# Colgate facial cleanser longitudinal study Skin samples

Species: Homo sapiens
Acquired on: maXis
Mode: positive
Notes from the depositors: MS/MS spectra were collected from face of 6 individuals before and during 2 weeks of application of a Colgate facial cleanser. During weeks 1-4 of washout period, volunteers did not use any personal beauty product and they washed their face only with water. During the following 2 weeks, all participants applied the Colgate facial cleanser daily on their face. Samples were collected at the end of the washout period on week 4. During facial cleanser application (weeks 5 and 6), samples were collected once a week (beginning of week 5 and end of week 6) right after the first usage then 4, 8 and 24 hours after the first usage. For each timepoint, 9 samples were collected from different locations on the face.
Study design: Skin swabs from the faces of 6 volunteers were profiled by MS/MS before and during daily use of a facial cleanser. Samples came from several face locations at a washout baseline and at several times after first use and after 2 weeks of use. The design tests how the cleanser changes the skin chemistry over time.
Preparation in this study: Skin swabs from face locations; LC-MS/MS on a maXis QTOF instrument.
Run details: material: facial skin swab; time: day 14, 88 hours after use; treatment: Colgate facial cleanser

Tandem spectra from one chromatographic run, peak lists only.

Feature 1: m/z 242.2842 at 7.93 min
m/z:99.0453; h:151 / m/z:203.8803; h:118 / m/z:223.1230; h:118 / m/z:223.2094; h:60 / m/z:242.2804; h:1000

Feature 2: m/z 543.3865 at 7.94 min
m/z:103.0768; h:82 / m/z:109.1020; h:86 / m/z:252.2273; h:77 / m/z:271.2642; h:72 / m/z:279.0207; h:72 / m/z:286.2326; h:78 / m/z:406.2917; h:78 / m/z:483.3567; h:70 / m/z:541.3723; h:343 / m/z:543.3896; h:1000

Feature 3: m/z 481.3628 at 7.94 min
m/z:191.1089; h:54 / m/z:223.1607; h:46 / m/z:280.2558; h:64 / m/z:308.1925; h:48 / m/z:327.2998; h:51 / m/z:423.3730; h:55 / m/z:463.3387; h:56 / m/z:463.4066; h:70 / m/z:479.3372; h:292 / m/z:481.3626; h:1000

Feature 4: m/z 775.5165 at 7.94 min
m/z:184.0726; h:33 / m/z:233.1622; h:34 / m/z:345.2862; h:36 / m/z:359.2152; h:42 / m/z:377.1800; h:33 / m/z:443.3479; h:31 / m/z:659.4661; h:34 / m/z:693.9875; h:98 / m/z:773.5111; h:42 / m/z:775.5151; h:1000

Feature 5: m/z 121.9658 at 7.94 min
m/z:100.9494; h:81 / m/z:103.9531; h:204 / m/z:104.0241; h:98 / m/z:105.0652; h:61 / m/z:121.9665; h:1000

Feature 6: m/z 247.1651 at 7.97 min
m/z:113.9621; h:126 / m/z:124.0871; h:1000 / m/z:125.0896; h:193 / m/z:247.1633; h:748

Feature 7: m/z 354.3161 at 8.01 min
m/z:85.1024; h:209 / m/z:113.0759; h:163 / m/z:229.2087; h:254 / m/z:291.2713; h:211 / m/z:308.9069; h:180 / m/z:312.2846; h:217 / m/z:331.2980; h:829 / m/z:332.2989; h:431 / m/z:337.3016; h:214 / m/z:354.3177; h:1000

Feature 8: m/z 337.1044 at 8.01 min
m/z:95.0831; h:80 / m/z:97.0639; h:77 / m/z:109.1005; h:84 / m/z:111.1119; h:88 / m/z:133.1029; h:168 / m/z:279.2723; h:118 / m/z:319.3004; h:85 / m/z:321.3137; h:82 / m/z:335.1815; h:94 / m/z:337.0994; h:1000

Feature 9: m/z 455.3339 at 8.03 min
m/z:98.0683; h:104 / m/z:187.0933; h:89 / m/z:239.0902; h:100 / m/z:283.1117; h:96 / m/z:285.2795; h:79 / m/z:327.2814; h:79 / m/z:415.2563; h:73 / m/z:453.2412; h:90 / m/z:453.3423; h:97 / m/z:455.3358; h:1000

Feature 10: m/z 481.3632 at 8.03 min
m/z:195.1391; h:76 / m/z:210.1739; h:72 / m/z:223.1324; h:70 / m/z:421.3128; h:68 / m/z:422.2092; h:76 / m/z:437.2086; h:75 / m/z:463.4011; h:100 / m/z:464.4042; h:180 / m/z:479.3349; h:562 / m/z:481.3615; h:1000

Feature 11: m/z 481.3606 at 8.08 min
m/z:191.1068; h:67 / m/z:195.1305; h:106 / m/z:203.1315; h:88 / m/z:223.0954; h:77 / m/z:285.2489; h:57 / m/z:381.2809; h:55 / m/z:467.3235; h:68 / m/z:479.3397; h:97 / m/z:479.3810; h:101 / m/z:481.3655; h:1000

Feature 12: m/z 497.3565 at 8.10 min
m/z:97.0969; h:74 / m/z:111.0425; h:116 / m/z:173.0970; h:122 / m/z:381.2794; h:260 / m/z:423.2985; h:76 / m/z:439.3195; h:121 / m/z:475.4043; h:86 / m/z:494.4455; h:82 / m/z:495.3427; h:167 / m/z:497.3553; h:1000

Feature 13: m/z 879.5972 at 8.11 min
m/z:203.1423; h:195 / m/z:226.1129; h:146 / m/z:231.0880; h:168 / m/z:231.1094; h:152 / m/z:383.2332; h:161 / m/z:529.4103; h:137 / m/z:719.4340; h:144 / m/z:774.9790; h:141 / m/z:877.5966; h:1000 / m/z:879.5988; h:823

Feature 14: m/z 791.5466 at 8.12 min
m/z:84.0856; h:12 / m/z:139.0378; h:11 / m/z:175.1263; h:14 / m/z:325.2683; h:13 / m/z:505.3512; h:11 / m/z:752.4758; h:16 / m/z:788.5474; h:11 / m/z:788.5952; h:19 / m/z:789.5378; h:24 / m/z:791.5491; h:1000

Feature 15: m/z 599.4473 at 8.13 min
m/z:263.2340; h:150 / m/z:271.1717; h:271 / m/z:299.2053; h:188 / m/z:326.2622; h:146 / m/z:564.5155; h:179 / m/z:581.4191; h:266 / m/z:582.5027; h:1000 / m/z:583.5126; h:375 / m/z:597.4333; h:286 / m/z:599.4390; h:150

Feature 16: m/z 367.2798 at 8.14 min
m/z:110.1084; h:102 / m/z:123.0384; h:74 / m/z:189.1643; h:71 / m/z:213.1821; h:80 / m/z:265.2494; h:77 / m/z:275.1217; h:88 / m/z:349.3515; h:82 / m/z:365.1324; h:209 / m/z:365.2841; h:115 / m/z:367.2789; h:1000

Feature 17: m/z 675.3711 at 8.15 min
m/z:111.0844; h:35 / m/z:175.1290; h:43 / m/z:309.1202; h:30 / m/z:413.2842; h:28 / m/z:555.4242; h:74 / m/z:556.4256; h:32 / m/z:595.4609; h:31 / m/z:633.4500; h:30 / m/z:673.4733; h:43 / m/z:675.3698; h:1000

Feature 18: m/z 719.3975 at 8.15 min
m/z:177.1156; h:41 / m/z:196.2137; h:35 / m/z:288.9104; h:32 / m/z:306.2080; h:34 / m/z:339.2004; h:35 / m/z:599.4579; h:63 / m/z:676.5540; h:31 / m/z:717.4638; h:43 / m/z:717.4982; h:55 / m/z:719.3981; h:1000

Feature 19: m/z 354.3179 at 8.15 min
m/z:85.0435; h:236 / m/z:95.0818; h:207 / m/z:131.0897; h:292 / m/z:135.0848; h:229 / m/z:142.0756; h:258 / m/z:257.0685; h:218 / m/z:313.2808; h:354 / m/z:324.3276; h:908 / m/z:331.2972; h:1000 / m/z:349.3146; h:229

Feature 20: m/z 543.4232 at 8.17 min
m/z:239.1530; h:38 / m/z:263.2280; h:35 / m/z:266.2460; h:37 / m/z:281.2585; h:47 / m/z:286.2320; h:38 / m/z:404.2836; h:36 / m/z:506.4479; h:45 / m/z:524.4658; h:114 / m/z:525.4639; h:60 / m/z:543.4186; h:1000

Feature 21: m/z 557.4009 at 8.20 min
m/z:81.0298; h:32 / m/z:87.0368; h:29 / m/z:157.1224; h:33 / m/z:251.0825; h:30 / m/z:273.1758; h:36 / m/z:351.1761; h:35 / m/z:538.4877; h:54 / m/z:554.4262; h:35 / m/z:555.4203; h:156 / m/z:557.3996; h:1000

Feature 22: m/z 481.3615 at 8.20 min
m/z:111.0749; h:41 / m/z:123.1172; h:35 / m/z:155.1463; h:40 / m/z:167.0283; h:54 / m/z:207.1294; h:55 / m/z:238.1083; h:50 / m/z:323.1867; h:41 / m/z:425.2318; h:39 / m/z:479.3661; h:189 / m/z:481.3641; h:1000

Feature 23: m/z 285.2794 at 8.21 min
m/z:95.0860; h:131 / m/z:98.1043; h:107 / m/z:103.0715; h:95 / m/z:114.1379; h:132 / m/z:115.0781; h:91 / m/z:157.1215; h:70 / m/z:219.2094; h:79 / m/z:225.1118; h:76 / m/z:241.1876; h:98 / m/z:285.2823; h:1000

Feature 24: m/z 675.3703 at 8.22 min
m/z:117.0930; h:181 / m/z:175.1338; h:78 / m/z:204.1505; h:44 / m/z:251.1265; h:43 / m/z:283.1115; h:44 / m/z:417.2217; h:60 / m/z:555.4244; h:99 / m/z:556.4333; h:43 / m/z:672.9155; h:42 / m/z:675.3721; h:1000

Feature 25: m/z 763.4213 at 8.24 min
m/z:127.1497; h:31 / m/z:195.0534; h:21 / m/z:221.0912; h:26 / m/z:351.2894; h:23 / m/z:365.1379; h:37 / m/z:643.4710; h:96 / m/z:644.4681; h:47 / m/z:761.3497; h:24 / m/z:761.5103; h:61 / m/z:763.4202; h:1000

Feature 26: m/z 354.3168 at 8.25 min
m/z:131.0876; h:76 / m/z:147.0868; h:175 / m/z:253.1512; h:89 / m/z:297.1049; h:120 / m/z:313.2930; h:279 / m/z:326.9175; h:165 / m/z:331.2999; h:1000 / m/z:332.3098; h:167 / m/z:354.3220; h:598

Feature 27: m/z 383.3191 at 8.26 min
m/z:85.0635; h:87 / m/z:127.0753; h:106 / m/z:191.1804; h:121 / m/z:240.2413; h:83 / m/z:253.1467; h:117 / m/z:338.3350; h:89 / m/z:366.3295; h:118 / m/z:381.1423; h:86 / m/z:381.2118; h:86 / m/z:383.3173; h:1000

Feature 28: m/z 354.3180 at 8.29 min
m/z:94.0256; h:146 / m/z:97.1033; h:139 / m/z:129.0937; h:120 / m/z:147.0838; h:128 / m/z:165.1275; h:111 / m/z:293.2689; h:99 / m/z:327.1853; h:139 / m/z:331.3047; h:1000 / m/z:332.2910; h:156 / m/z:354.3162; h:233

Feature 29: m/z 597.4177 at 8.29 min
m/z:177.1151; h:103 / m/z:283.2048; h:82 / m/z:307.2227; h:63 / m/z:313.1794; h:225 / m/z:339.2961; h:58 / m/z:369.2047; h:175 / m/z:515.3957; h:60 / m/z:587.9023; h:81 / m/z:595.4575; h:80 / m/z:597.4182; h:1000

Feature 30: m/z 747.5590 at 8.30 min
m/z:195.1365; h:24 / m/z:201.1431; h:27 / m/z:232.1763; h:21 / m/z:266.1439; h:28 / m/z:321.1443; h:24 / m/z:331.2283; h:26 / m/z:582.4443; h:25 / m/z:615.4043; h:26 / m/z:745.4980; h:31 / m/z:747.5587; h:1000

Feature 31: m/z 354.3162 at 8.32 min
m/z:153.1194; h:274 / m/z:230.1413; h:405 / m/z:257.2354; h:341 / m/z:293.1755; h:238 / m/z:311.2874; h:313 / m/z:331.2984; h:1000 / m/z:332.3020; h:266 / m/z:337.3297; h:258 / m/z:349.3170; h:377 / m/z:354.3123; h:520

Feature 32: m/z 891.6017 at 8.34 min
m/z:113.0700; h:21 / m/z:169.1263; h:17 / m/z:211.1422; h:17 / m/z:313.2099; h:21 / m/z:316.8169; h:18 / m/z:719.4581; h:18 / m/z:747.5020; h:18 / m/z:887.5889; h:31 / m/z:889.5853; h:29 / m/z:891.5999; h:1000

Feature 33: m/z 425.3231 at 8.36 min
m/z:145.0841; h:269 / m/z:171.1326; h:258 / m/z:213.1583; h:223 / m/z:324.3149; h:263 / m/z:339.2918; h:439 / m/z:344.3163; h:183 / m/z:407.3511; h:213 / m/z:409.3340; h:303 / m/z:423.1994; h:258 / m/z:425.3250; h:1000

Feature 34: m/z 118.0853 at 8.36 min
m/z:98.9541; h:194 / m/z:118.0841; h:1000

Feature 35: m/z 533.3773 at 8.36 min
m/z:99.0435; h:47 / m/z:179.1425; h:44 / m/z:339.2852; h:60 / m/z:340.2894; h:90 / m/z:415.2137; h:34 / m/z:504.2565; h:34 / m/z:528.4286; h:35 / m/z:531.3641; h:56 / m/z:531.3998; h:44 / m/z:533.3821; h:1000

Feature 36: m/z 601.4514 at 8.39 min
m/z:157.1240; h:142 / m/z:190.1666; h:109 / m/z:273.1860; h:1000 / m/z:274.1861; h:216 / m/z:311.2583; h:502 / m/z:347.2245; h:116 / m/z:583.4362; h:433 / m/z:583.5100; h:115 / m/z:584.4382; h:167 / m/z:599.4286; h:233

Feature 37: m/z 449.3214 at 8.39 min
m/z:135.1231; h:300 / m/z:173.1150; h:241 / m/z:209.1039; h:364 / m/z:309.1514; h:221 / m/z:391.2692; h:194 / m/z:429.3502; h:229 / m/z:447.3076; h:447 / m/z:447.3441; h:320 / m/z:447.3943; h:285 / m/z:449.3148; h:1000

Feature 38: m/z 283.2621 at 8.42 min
m/z:99.0777; h:159 / m/z:109.0982; h:142 / m/z:115.0789; h:142 / m/z:135.1142; h:268 / m/z:219.2153; h:263 / m/z:237.2184; h:451 / m/z:238.2220; h:252 / m/z:247.2388; h:195 / m/z:251.2322; h:157 / m/z:283.2599; h:1000

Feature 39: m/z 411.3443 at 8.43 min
m/z:95.0846; h:80 / m/z:173.1022; h:95 / m/z:173.1293; h:92 / m/z:189.0159; h:132 / m/z:189.1594; h:76 / m/z:301.1359; h:458 / m/z:342.1663; h:89 / m/z:393.3504; h:66 / m/z:409.2480; h:66 / m/z:411.3423; h:1000

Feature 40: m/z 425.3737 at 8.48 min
m/z:95.0835; h:261 / m/z:161.1279; h:330 / m/z:189.1615; h:488 / m/z:191.1839; h:289 / m/z:201.1533; h:265 / m/z:231.2126; h:268 / m/z:407.3705; h:340 / m/z:408.3684; h:265 / m/z:423.3554; h:340 / m/z:425.3729; h:1000

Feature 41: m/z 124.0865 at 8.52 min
m/z:105.9521; h:16 / m/z:124.0862; h:1000

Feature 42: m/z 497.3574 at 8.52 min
m/z:175.1442; h:129 / m/z:191.1407; h:198 / m/z:211.1035; h:150 / m/z:211.1348; h:123 / m/z:236.1012; h:134 / m/z:355.2545; h:132 / m/z:482.4628; h:140 / m/z:489.8218; h:142 / m/z:495.3632; h:130 / m/z:497.3627; h:1000

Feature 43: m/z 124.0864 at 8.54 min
m/z:122.9667; h:10 / m/z:123.0699; h:16 / m/z:123.9626; h:131 / m/z:124.0354; h:14 / m/z:124.0533; h:8 / m/z:124.0864; h:1000

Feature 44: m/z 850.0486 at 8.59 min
m/z:234.9596; h:146 / m/z:341.2139; h:73 / m/z:365.1437; h:101 / m/z:451.9552; h:88 / m/z:452.9666; h:80 / m/z:533.3749; h:77 / m/z:675.9866; h:213 / m/z:807.9976; h:1000 / m/z:808.9963; h:156 / m/z:850.0458; h:640

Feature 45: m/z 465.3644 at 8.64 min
m/z:93.0684; h:198 / m/z:139.1561; h:177 / m/z:203.0664; h:203 / m/z:250.2526; h:177 / m/z:283.2711; h:193 / m/z:375.2119; h:177 / m/z:447.4173; h:226 / m/z:450.4456; h:375 / m/z:463.3577; h:244 / m/z:465.3689; h:1000

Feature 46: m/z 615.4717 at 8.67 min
m/z:161.1327; h:169 / m/z:229.1686; h:156 / m/z:273.1848; h:529 / m/z:299.2583; h:171 / m/z:301.2195; h:442 / m/z:325.2750; h:385 / m/z:347.2256; h:285 / m/z:597.4523; h:784 / m/z:598.4694; h:165 / m/z:615.4773; h:1000

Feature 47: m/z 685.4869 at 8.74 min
m/z:117.0929; h:71 / m/z:202.1275; h:70 / m/z:203.1336; h:77 / m/z:222.0929; h:66 / m/z:397.2226; h:72 / m/z:411.3651; h:135 / m/z:661.4467; h:76 / m/z:683.4933; h:129 / m/z:683.5386; h:85 / m/z:685.4849; h:1000

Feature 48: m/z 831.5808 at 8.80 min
m/z:127.0705; h:7 / m/z:227.1965; h:8 / m/z:229.1392; h:7 / m/z:291.2129; h:11 / m/z:381.1861; h:6 / m/z:503.2826; h:7 / m/z:631.4083; h:9 / m/z:829.5721; h:13 / m/z:829.6138; h:11 / m/z:831.5781; h:1000

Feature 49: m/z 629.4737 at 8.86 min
m/z:222.1515; h:282 / m/z:251.2384; h:391 / m/z:273.1882; h:991 / m/z:287.1974; h:268 / m/z:301.2179; h:709 / m/z:339.2915; h:673 / m/z:375.2538; h:455 / m/z:401.2646; h:309 / m/z:611.4692; h:1000 / m/z:612.4569; h:441

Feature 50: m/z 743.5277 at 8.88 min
m/z:87.0432; h:131 / m/z:117.0810; h:33 / m/z:203.1272; h:66 / m/z:261.1808; h:36 / m/z:279.1592; h:32 / m/z:349.2607; h:45 / m/z:513.4014; h:33 / m/z:541.3869; h:33 / m/z:741.5285; h:52 / m/z:743.5263; h:1000

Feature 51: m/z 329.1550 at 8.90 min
m/z:97.0623; h:379 / m/z:98.9843; h:226 / m/z:137.0602; h:246 / m/z:148.0826; h:181 / m/z:253.1880; h:250 / m/z:255.1232; h:234 / m/z:283.1558; h:335 / m/z:327.0640; h:173 / m/z:327.3712; h:286 / m/z:329.1530; h:1000

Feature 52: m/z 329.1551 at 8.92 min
m/z:183.0697; h:1000 / m/z:281.2437; h:626 / m/z:283.1443; h:707 / m/z:309.1324; h:573 / m/z:313.2331; h:453 / m/z:327.2477; h:427 / m/z:327.2933; h:347

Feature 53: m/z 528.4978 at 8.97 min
m/z:110.0797; h:177 / m/z:139.1122; h:154 / m/z:233.1677; h:272 / m/z:282.2731; h:279 / m/z:299.2304; h:182 / m/z:300.2883; h:161 / m/z:318.2981; h:164 / m/z:325.3281; h:175 / m/z:510.4894; h:562 / m/z:528.4912; h:1000

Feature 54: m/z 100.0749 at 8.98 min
m/z:99.0551; h:402 / m/z:99.8490; h:207 / m/z:100.0742; h:1000

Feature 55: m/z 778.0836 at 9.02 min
m/z:87.0452; h:575 / m/z:175.1338; h:248 / m/z:203.1271; h:170 / m/z:227.1998; h:526 / m/z:233.1719; h:159 / m/z:693.9872; h:1000 / m/z:736.0553; h:193 / m/z:737.0295; h:177 / m/z:776.4144; h:161 / m/z:778.0859; h:487

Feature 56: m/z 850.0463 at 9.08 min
m/z:227.9259; h:49 / m/z:299.9282; h:34 / m/z:543.9584; h:78 / m/z:564.9622; h:31 / m/z:675.9866; h:112 / m/z:808.0002; h:1000 / m/z:809.0030; h:197 / m/z:850.0504; h:469

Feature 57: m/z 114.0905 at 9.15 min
m/z:97.0605; h:176 / m/z:114.0897; h:1000

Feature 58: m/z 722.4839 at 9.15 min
m/z:327.0742; h:213 / m/z:383.1397; h:384 / m/z:384.1413; h:194 / m/z:439.2072; h:600 / m/z:495.2600; h:445 / m/z:496.2642; h:331 / m/z:551.3335; h:503 / m/z:607.3992; h:182 / m/z:663.4570; h:1000 / m/z:664.4565; h:690

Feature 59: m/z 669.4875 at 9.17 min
m/z:115.1145; h:121 / m/z:133.0821; h:142 / m/z:157.1159; h:108 / m/z:175.1186; h:98 / m/z:227.1140; h:113 / m/z:291.2074; h:108 / m/z:320.2256; h:167 / m/z:323.3113; h:105 / m/z:377.2485; h:92 / m/z:669.4811; h:1000

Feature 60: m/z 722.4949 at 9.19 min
m/z:327.0827; h:475 / m/z:383.1535; h:399 / m/z:439.2083; h:277 / m/z:495.2800; h:672 / m/z:551.3364; h:567 / m/z:552.3489; h:255 / m/z:607.3827; h:482 / m/z:663.4682; h:1000 / m/z:664.4633; h:483 / m/z:665.4917; h:190
